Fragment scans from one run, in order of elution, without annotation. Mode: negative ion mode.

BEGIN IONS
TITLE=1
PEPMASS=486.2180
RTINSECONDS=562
415.395 100
END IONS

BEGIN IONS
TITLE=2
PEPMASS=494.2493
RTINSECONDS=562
433.261 100
363.185 98
END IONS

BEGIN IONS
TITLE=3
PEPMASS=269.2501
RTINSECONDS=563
269.251 100
155.306 20
END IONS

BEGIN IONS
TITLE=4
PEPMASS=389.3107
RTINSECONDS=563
329.280 100
329.293 45
END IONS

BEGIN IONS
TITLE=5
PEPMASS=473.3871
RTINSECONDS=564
473.385 100
END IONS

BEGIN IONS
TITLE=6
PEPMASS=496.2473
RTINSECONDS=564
363.190 100
433.265 96
434.263 54
138.056 50
END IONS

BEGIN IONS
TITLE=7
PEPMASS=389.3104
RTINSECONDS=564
329.285 100
END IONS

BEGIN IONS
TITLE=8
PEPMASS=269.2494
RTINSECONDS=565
269.249 100
251.237 2
END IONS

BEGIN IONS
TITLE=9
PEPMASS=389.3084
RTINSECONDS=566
330.289 100
END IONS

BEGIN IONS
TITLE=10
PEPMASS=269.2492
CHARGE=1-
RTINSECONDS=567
269.249 100
251.240 1
END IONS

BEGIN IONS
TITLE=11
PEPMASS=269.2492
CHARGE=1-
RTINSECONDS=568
269.249 100
269.284 1
END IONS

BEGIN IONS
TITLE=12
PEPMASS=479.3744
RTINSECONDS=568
389.253 100
END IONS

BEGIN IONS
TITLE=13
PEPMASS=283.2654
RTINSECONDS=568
283.263 100
END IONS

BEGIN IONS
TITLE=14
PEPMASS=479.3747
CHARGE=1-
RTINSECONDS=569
126.907 100
END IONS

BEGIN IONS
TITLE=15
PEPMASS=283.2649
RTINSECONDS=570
283.264 100
282.251 11
END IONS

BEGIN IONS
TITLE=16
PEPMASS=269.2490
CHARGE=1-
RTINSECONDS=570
269.248 100
END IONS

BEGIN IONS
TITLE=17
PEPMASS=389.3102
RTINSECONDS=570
329.291 100
329.295 100
END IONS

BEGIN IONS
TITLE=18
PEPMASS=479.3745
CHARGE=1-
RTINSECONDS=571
421.282 100
END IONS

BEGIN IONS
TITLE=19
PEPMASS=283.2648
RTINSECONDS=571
283.266 100
END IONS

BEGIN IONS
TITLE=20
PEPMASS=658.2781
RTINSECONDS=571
126.904 100
END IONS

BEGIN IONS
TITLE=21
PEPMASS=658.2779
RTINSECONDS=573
126.905 100
END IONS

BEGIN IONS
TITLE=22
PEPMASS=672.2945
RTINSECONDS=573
126.905 100
284.258 33
428.240 17
429.246 16
264.993 12
612.329 11
488.254 9
END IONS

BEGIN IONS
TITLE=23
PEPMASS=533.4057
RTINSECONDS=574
473.385 100
474.388 30
126.905 29
475.389 11
127.002 6
END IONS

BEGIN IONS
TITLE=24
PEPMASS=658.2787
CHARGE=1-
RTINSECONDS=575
126.905 100
END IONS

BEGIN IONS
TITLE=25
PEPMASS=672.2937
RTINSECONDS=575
284.262 100
126.906 88
448.237 35
468.257 35
408.234 33
305.002 30
285.262 29
282.276 28
END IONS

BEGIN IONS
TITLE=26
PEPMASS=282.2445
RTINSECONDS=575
281.248 100
282.249 36
END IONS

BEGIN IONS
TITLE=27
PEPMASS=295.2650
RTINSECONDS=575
295.265 100
251.164 13
END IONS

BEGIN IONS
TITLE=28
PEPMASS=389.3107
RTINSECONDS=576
329.294 100
329.282 76
END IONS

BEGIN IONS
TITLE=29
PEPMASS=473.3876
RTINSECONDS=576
473.385 100
457.351 16
219.087 14
END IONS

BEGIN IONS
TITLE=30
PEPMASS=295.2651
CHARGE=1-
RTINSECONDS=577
295.264 100
237.916 4
END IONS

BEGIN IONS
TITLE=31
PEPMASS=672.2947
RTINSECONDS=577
284.259 100
126.905 67
448.244 27
282.280 22
270.288 18
END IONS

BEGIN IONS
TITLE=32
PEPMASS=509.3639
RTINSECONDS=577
228.891 100
269.206 87
126.906 80
END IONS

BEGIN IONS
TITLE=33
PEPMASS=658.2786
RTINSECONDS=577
126.905 100
END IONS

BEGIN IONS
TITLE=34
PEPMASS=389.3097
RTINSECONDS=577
329.287 100
END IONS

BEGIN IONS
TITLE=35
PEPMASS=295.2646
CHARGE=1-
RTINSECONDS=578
295.265 100
END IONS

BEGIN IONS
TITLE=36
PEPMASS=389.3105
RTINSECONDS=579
329.288 100
295.262 63
END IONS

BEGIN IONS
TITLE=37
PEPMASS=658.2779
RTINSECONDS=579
126.906 100
613.306 36
END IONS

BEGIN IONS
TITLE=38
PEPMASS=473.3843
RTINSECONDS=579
473.386 100
END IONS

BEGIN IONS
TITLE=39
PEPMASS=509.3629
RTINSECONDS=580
126.904 100
END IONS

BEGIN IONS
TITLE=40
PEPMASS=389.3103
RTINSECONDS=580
329.290 100
END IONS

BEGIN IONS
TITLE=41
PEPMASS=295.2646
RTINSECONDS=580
295.263 100
END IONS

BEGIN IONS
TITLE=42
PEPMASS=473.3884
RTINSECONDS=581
473.387 100
387.275 17
161.101 13
END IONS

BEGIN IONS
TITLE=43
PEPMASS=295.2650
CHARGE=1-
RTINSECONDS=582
295.264 100
END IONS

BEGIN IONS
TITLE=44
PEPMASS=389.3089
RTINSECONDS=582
295.268 100
329.292 74
330.293 43
END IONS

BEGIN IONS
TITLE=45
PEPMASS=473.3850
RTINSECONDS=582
473.385 100
219.089 13
END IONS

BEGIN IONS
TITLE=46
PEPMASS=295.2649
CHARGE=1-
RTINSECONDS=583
295.264 100
295.242 2
END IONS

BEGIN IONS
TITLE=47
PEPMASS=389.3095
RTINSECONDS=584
295.263 100
329.287 98
330.296 65
END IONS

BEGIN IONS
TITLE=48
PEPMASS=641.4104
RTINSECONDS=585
111.947 100
126.905 43
561.453 30
641.407 29
END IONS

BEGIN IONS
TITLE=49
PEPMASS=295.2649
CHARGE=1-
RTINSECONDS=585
295.265 100
295.236 3
295.244 3
END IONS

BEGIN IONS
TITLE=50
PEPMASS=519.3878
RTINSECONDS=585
473.385 100
474.385 30
475.378 16
219.092 14
126.906 11
END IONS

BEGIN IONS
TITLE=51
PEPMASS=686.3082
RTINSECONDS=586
641.571 100
126.905 89
642.578 20
496.289 19
END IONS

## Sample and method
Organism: Asparagopsis taxiformis
MS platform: Bruker timsTOF
Sampling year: 2022
Material: gametophyte thalli
Time: Fall
Sample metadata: chromatography: Reversed phase; Phenomenex Kinetex C18 (50 x 2.1mm,1.7um); fractiontype: B'; site: Bat galim
Study: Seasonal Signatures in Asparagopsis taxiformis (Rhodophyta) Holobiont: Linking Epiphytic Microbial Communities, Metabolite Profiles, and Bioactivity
